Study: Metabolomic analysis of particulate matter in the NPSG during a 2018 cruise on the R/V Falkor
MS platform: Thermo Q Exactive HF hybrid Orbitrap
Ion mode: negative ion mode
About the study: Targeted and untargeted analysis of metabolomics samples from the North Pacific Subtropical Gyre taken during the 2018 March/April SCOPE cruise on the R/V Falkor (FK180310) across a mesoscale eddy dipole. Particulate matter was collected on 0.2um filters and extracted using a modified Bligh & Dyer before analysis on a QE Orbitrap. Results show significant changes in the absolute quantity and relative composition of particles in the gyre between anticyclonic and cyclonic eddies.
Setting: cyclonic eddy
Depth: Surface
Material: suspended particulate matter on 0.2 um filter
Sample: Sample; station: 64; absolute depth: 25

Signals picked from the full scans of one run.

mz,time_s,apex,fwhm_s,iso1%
107.035,725,1.3e6,8,-
60.983,726,1.1e6,19,-
60.983,730,9.6e5,8,-
90.970,733,1.2e6,41,-
103.003,736,8.2e5,46,-
60.983,739,1.1e6,18,-
83.024,747,1.4e6,10,-
109.040,747,1.2e6,12,-
61.001,748,1.1e6,38,-
61.001,752,8.8e5,6,-
60.983,754,1.1e6,12,-
74.993,756,2.1e6,30,-
60.983,762,1.0e6,16,-
90.970,768,1.2e6,14,-
61.001,773,9.4e5,6,-
212.075,774,1.1e7,711,-
106.040,775,1.0e7,4,4
107.035,775,3.5e6,4,-
132.056,775,2.1e6,4,-
109.040,775,1.7e6,9,-
171.991,775,1.6e6,3,-
145.051,775,1.3e6,4,-
131.035,775,1.2e6,5,-
120.056,775,1.2e6,4,-
105.045,775,1.0e6,4,-
148.051,775,9.5e5,4,-
118.040,775,9.5e5,4,-
130.040,775,9.2e5,5,-
121.051,775,8.9e5,4,-
171.067,775,8.5e5,4,-
157.051,775,8.3e5,4,-
133.051,775,7.2e5,4,-
118.941,777,3.7e6,6,-
60.992,778,5.9e8,711,-
96.714,783,1.5e6,5,-
61.001,783,1.0e6,16,-
97.009,784,1.8e6,5,-
60.983,784,9.9e5,12,-
61.017,784,8.6e5,5,-
60.967,784,7.9e5,21,-
195.931,786,7.0e5,32,-
97.029,788,7.2e5,30,-
97.958,789,1.5e7,33,-
96.714,789,1.9e6,5,-
330.842,790,3.0e6,32,-
96.908,790,2.0e6,5,-
96.870,790,8.0e5,24,-
100.959,790,7.4e5,29,-
79.956,791,9.9e6,29,-
195.926,791,4.4e6,29,-
292.895,791,3.0e6,18,-
81.952,791,8.7e5,24,-
96.959,792,1.8e9,34,0
194.927,792,2.8e8,33,-
196.923,792,2.4e7,34,-
314.865,792,1.2e7,34,14
196.931,792,5.3e6,30,-
176.916,792,3.1e6,29,-
174.937,792,9.9e5,55,-
412.832,792,9.4e5,19,-
98.963,794,1.5e7,34,-
216.909,798,4.3e7,4,-
118.941,798,8.3e6,4,-
314.877,798,7.7e6,4,-
336.859,798,4.7e6,8,-
218.905,798,4.1e6,4,-
434.813,798,1.2e6,7,-
106.040,803,9.1e6,4,-
107.035,803,2.8e6,7,-
176.997,803,2.5e6,6,-
109.040,803,1.9e6,6,-
83.024,803,1.8e6,4,-
91.029,803,1.2e6,10,-
145.051,803,1.1e6,7,-
132.056,803,8.8e5,5,-
131.035,803,7.1e5,10,-
96.714,805,1.6e6,5,-
97.205,805,1.6e6,5,-
61.115,805,7.2e5,14,-
336.859,805,1.8e6,5,-
216.897,806,2.0e6,55,-
96.714,809,1.1e6,5,-
60.983,813,9.8e5,31,-
216.909,817,3.1e7,6,-
61.995,817,8.4e6,711,-
336.859,817,7.7e6,6,-
218.905,817,3.1e6,6,-
434.828,817,9.6e5,9,-
118.941,819,2.7e7,6,-
158.934,819,5.1e6,5,-
238.891,819,5.0e6,4,-
456.809,819,3.3e6,6,-
95.951,819,1.4e6,7,-
120.937,819,1.1e6,6,-
60.983,820,1.1e6,8,-
136.939,826,2.2e6,42,19
152.917,826,7.1e5,46,-
60.983,827,9.7e5,6,-
61.001,829,1.1e6,76,-
61.017,830,7.1e5,14,-
118.941,831,2.3e7,3,-
158.934,831,5.7e6,3,-
336.859,831,2.4e6,3,-
100.984,831,1.7e6,3,-
218.905,831,1.2e6,4,-
95.951,831,1.1e6,4,-
60.967,831,1.1e6,10,-
120.937,831,9.1e5,4,-
66.009,832,1.6e6,5,-
122.966,832,1.4e6,8,-
60.983,832,1.1e6,20,-
158.934,837,4.7e6,4,-
238.891,837,1.3e6,8,-
213.078,837,1.3e6,675,-
106.040,839,6.3e6,18,-
83.024,839,1.9e6,14,-
136.939,839,1.6e6,18,-
68.013,839,7.9e5,14,-
65.013,839,7.6e5,22,-
61.001,840,7.8e5,14,-
94.979,846,1.9e6,4,-
96.969,848,8.8e5,58,-
94.979,849,1.8e6,7,-
60.983,849,9.9e5,11,-
74.993,855,1.6e6,33,-
94.979,857,1.7e6,5,-
60.983,858,9.0e5,12,-
98.955,860,1.8e6,19,-
61.001,861,8.0e5,8,-
60.983,867,1.0e6,19,-
118.941,868,1.5e7,4,-
158.934,868,8.2e6,4,-
100.984,868,6.3e6,4,-
66.009,868,4.6e6,5,-
80.011,868,2.1e6,4,-
144.974,868,1.4e6,5,-
260.873,868,8.4e5,7,-
94.979,873,2.0e6,63,-
61.001,880,7.4e5,4,-
106.040,882,9.0e6,7,5
83.024,882,3.3e6,4,-
109.040,882,3.1e6,5,-
107.035,882,2.8e6,7,-
91.029,882,1.7e6,7,-
65.013,882,1.6e6,4,-
132.056,882,1.6e6,7,7
145.051,882,1.5e6,6,-
68.013,882,1.4e6,4,-
92.024,882,1.2e6,4,-
136.051,882,1.0e6,5,-
148.051,882,1.0e6,5,-
82.029,882,9.9e5,4,-
163.062,882,8.9e5,5,-
122.035,882,8.9e5,5,-
66.009,882,8.9e5,5,-
122.966,883,1.5e6,4,-
100.984,883,1.5e6,4,-
90.970,887,1.3e6,56,-
90.970,891,1.4e6,4,-
60.983,894,1.1e6,10,-
90.970,895,1.3e6,4,-
61.001,896,9.9e5,45,-
60.983,897,9.3e5,12,-
118.941,902,4.5e6,4,-
100.984,902,1.6e6,4,-
122.966,902,1.4e6,4,-
158.934,902,1.3e6,4,-
66.009,902,7.7e5,8,-
61.001,909,7.5e5,7,-
60.983,913,9.5e5,15,-
90.970,916,1.4e6,30,-
94.979,924,1.7e6,13,-
60.983,927,9.4e5,9,-
90.970,935,1.4e6,12,-
60.983,936,1.1e6,6,-
60.983,942,9.3e5,9,-
61.001,942,7.5e5,6,-
94.979,943,1.7e6,21,-
61.001,945,1.1e6,21,-
61.002,949,7.5e5,3,-
109.040,951,3.3e6,8,-
83.024,951,3.1e6,8,-
145.051,951,1.5e6,12,-
68.013,951,1.5e6,4,-
65.013,951,1.2e6,4,-
92.024,951,1.2e6,4,-
136.051,951,1.0e6,8,-
122.035,951,9.7e5,4,-
148.051,951,8.9e5,14,-
82.029,951,8.4e5,8,-
163.062,951,8.4e5,4,-
105.045,951,7.8e5,17,-
121.051,951,7.7e5,4,-
81.045,951,7.1e5,4,-
65.997,951,7.1e5,8,-
107.024,951,7.1e5,5,-
116.927,952,7.6e5,35,-
90.970,955,1.4e6,23,-
60.983,964,1.1e6,7,-
65.013,965,1.1e6,4,-
130.040,965,7.8e5,4,-
61.001,965,7.5e5,7,-
90.970,966,1.4e6,7,-
60.983,973,1.0e6,8,-
94.979,974,1.6e6,5,-
156.012,976,1.4e6,422,11
60.967,976,7.6e5,7,-
60.983,978,9.8e5,5,-
107.035,981,2.4e6,21,-
145.051,981,9.6e5,13,-
61.001,983,1.1e6,36,-
90.970,984,1.6e6,20,-
65.013,984,8.7e5,10,-
100.984,988,1.4e6,4,-
60.983,989,8.5e5,13,-
90.970,997,1.6e6,12,-
60.983,1001,1.1e6,13,-
106.040,1009,9.3e6,5,6
83.024,1009,3.3e6,4,-
109.040,1009,3.1e6,4,-
107.035,1009,2.9e6,5,-
91.029,1009,1.9e6,4,-
68.013,1009,1.8e6,4,-
90.970,1009,1.6e6,12,-
145.051,1009,1.3e6,6,-
65.013,1009,1.2e6,4,-
92.024,1009,1.1e6,4,-
82.029,1009,1.1e6,4,-
136.051,1009,1.1e6,4,-
122.035,1009,1.1e6,4,-
148.051,1009,9.9e5,5,-
66.009,1009,9.4e5,7,-
120.056,1009,8.9e5,5,-
134.035,1009,8.7e5,5,-
131.035,1009,8.6e5,4,-
150.066,1009,7.9e5,4,-
130.040,1009,7.5e5,4,-
163.062,1009,7.3e5,4,-
105.045,1009,7.3e5,5,-
107.024,1009,7.2e5,4,-
60.983,1010,9.8e5,6,-
100.984,1010,8.8e5,5,-
60.967,1012,7.9e5,13,-
61.017,1013,7.6e5,10,-
60.983,1018,1.1e6,11,-
74.993,1026,1.8e6,168,-
94.979,1031,1.5e6,12,-
60.982,1032,7.3e5,8,-
94.979,1038,1.6e6,10,-
131.035,1043,7.7e5,4,-
74.993,1045,1.8e6,41,-
60.983,1045,1.0e6,21,-
60.967,1046,8.4e5,7,-
96.959,1052,2.0e6,6,-
96.959,1057,1.9e6,43,-
94.979,1060,1.6e6,24,-
92.024,1063,7.9e5,8,-
65.013,1063,7.1e5,5,-
145.051,1064,9.4e5,8,-
148.051,1064,8.0e5,8,-
120.056,1064,7.2e5,8,-
157.051,1065,7.4e5,7,-
60.983,1067,1.1e6,17,-
90.970,1068,1.8e6,68,-
60.983,1073,1.0e6,11,-
60.967,1076,7.6e5,5,-
61.017,1077,7.6e5,8,-
61.001,1079,9.3e5,4,-
83.024,1081,2.3e6,8,-
107.035,1081,2.3e6,10,-
68.013,1081,1.1e6,7,-
65.013,1081,7.4e5,4,-
94.979,1083,1.5e6,14,-
62.996,1084,6.1e6,451,-
60.983,1085,1.1e6,6,-
90.970,1087,1.8e6,23,-
94.979,1088,1.5e6,17,-
60.983,1092,9.7e5,10,-
61.017,1101,7.8e5,8,-
60.967,1102,9.5e5,8,-
60.983,1102,9.4e5,20,-
162.959,1107,2.0e7,4,-
228.932,1107,1.9e7,4,-
122.967,1107,1.8e7,4,-
188.939,1107,1.5e7,6,-
100.984,1107,9.2e6,4,-
166.957,1107,7.5e6,7,-
80.011,1107,2.9e6,4,-
180.958,1107,9.8e5,4,-
246.930,1107,8.7e5,4,-
66.009,1107,7.3e5,4,-
74.993,1111,1.8e6,63,-
145.051,1115,1.0e6,12,-
136.051,1115,7.0e5,8,-
68.013,1116,1.1e6,7,-
65.013,1116,7.8e5,7,-
60.983,1122,1.0e6,23,-
107.035,1126,2.8e6,15,4
132.056,1126,1.8e6,27,-
163.062,1126,8.3e5,15,-
131.035,1126,7.7e5,8,-
134.035,1126,7.5e5,15,-
94.979,1127,1.5e6,41,-
60.983,1139,1.1e6,15,-
83.024,1143,3.4e6,7,-
109.040,1143,3.1e6,8,-
68.013,1143,1.6e6,6,-
145.051,1143,1.2e6,8,-
148.051,1143,1.1e6,6,-
122.035,1143,1.1e6,5,-
92.024,1143,1.1e6,8,-
134.035,1143,9.9e5,6,-
82.029,1143,9.8e5,8,-
136.051,1143,9.7e5,8,-
163.062,1143,8.5e5,6,-
107.024,1143,7.3e5,5,-
90.970,1147,1.9e6,24,-
60.983,1147,9.5e5,13,-
94.979,1147,1.4e6,11,-
65.013,1151,1.3e6,8,-
66.009,1151,9.5e5,4,-
107.035,1155,2.9e6,14,-
105.045,1155,8.6e5,9,-
121.051,1155,7.7e5,9,-
118.040,1155,7.7e5,6,-
94.979,1160,1.3e6,125,-
156.942,1163,7.0e5,27,-
140.965,1165,7.1e5,28,-
60.983,1166,9.5e5,9,-
61.001,1168,1.0e6,11,-
60.983,1171,9.6e5,11,-
246.930,1172,9.3e5,48,-
92.024,1173,9.6e5,6,-
135.944,1173,7.4e5,34,-
180.957,1173,1.1e6,32,-
61.001,1178,1.1e6,140,-
60.983,1182,1.1e6,6,-
96.987,1183,2.7e6,17,-
303.903,1188,7.7e5,38,-
60.967,1189,1.2e6,8,-
409.868,1189,7.9e5,37,-
60.983,1190,9.9e5,9,-
96.987,1191,3.4e6,7,-
61.017,1191,9.5e5,7,-
61.115,1197,7.2e5,19,-
65.013,1198,1.2e6,4,-
60.983,1199,1.1e6,14,-
336.889,1199,7.7e5,37,31
82.029,1200,8.1e5,9,-
61.001,1201,1.1e6,67,-
356.885,1201,8.1e5,56,-
61.996,1204,9.2e5,711,-
131.035,1205,7.7e5,4,-
145.051,1206,1.4e6,6,-
92.024,1206,1.1e6,5,-
189.942,1209,1.1e6,114,-
96.987,1209,3.9e6,24,-
178.933,1212,1.5e6,54,-
164.963,1214,1.1e6,114,-
107.024,1214,8.5e5,13,-
138.940,1214,7.1e5,63,-
60.983,1216,1.1e6,20,-
350.870,1217,4.5e6,90,-
204.913,1217,3.0e6,58,-
107.035,1219,3.0e6,10,-
416.842,1220,5.3e6,90,-
96.987,1221,3.8e6,5,-
244.906,1222,4.5e6,66,-
456.835,1222,2.9e6,90,-
188.939,1223,4.3e7,117,-
310.878,1223,4.2e6,90,-
82.029,1224,1.2e6,4,-
65.997,1224,1.0e6,4,-
66.009,1224,9.8e5,4,-
95.024,1224,9.0e5,8,-
83.024,1231,5.0e6,7,-
109.040,1231,3.7e6,11,6
68.013,1231,2.6e6,7,-
91.029,1231,2.3e6,8,-
65.013,1231,1.9e6,4,-
92.024,1231,1.8e6,4,-
145.051,1231,1.6e6,6,-
136.051,1231,1.5e6,6,-
122.035,1231,1.3e6,6,-
148.051,1231,1.3e6,6,-
82.029,1231,1.2e6,11,-
66.009,1231,9.9e5,7,-
163.062,1231,9.9e5,7,-
107.024,1231,9.2e5,6,-
95.024,1231,8.9e5,6,-
81.045,1231,8.8e5,11,-
110.035,1231,8.6e5,6,-
157.051,1231,7.5e5,7,-
124.051,1231,7.0e5,4,-
106.040,1232,1.0e7,8,6
107.035,1232,3.1e6,8,-
132.056,1232,1.6e6,9,-
134.035,1232,1.0e6,6,-
130.040,1232,7.6e5,6,-
120.056,1233,9.8e5,9,-
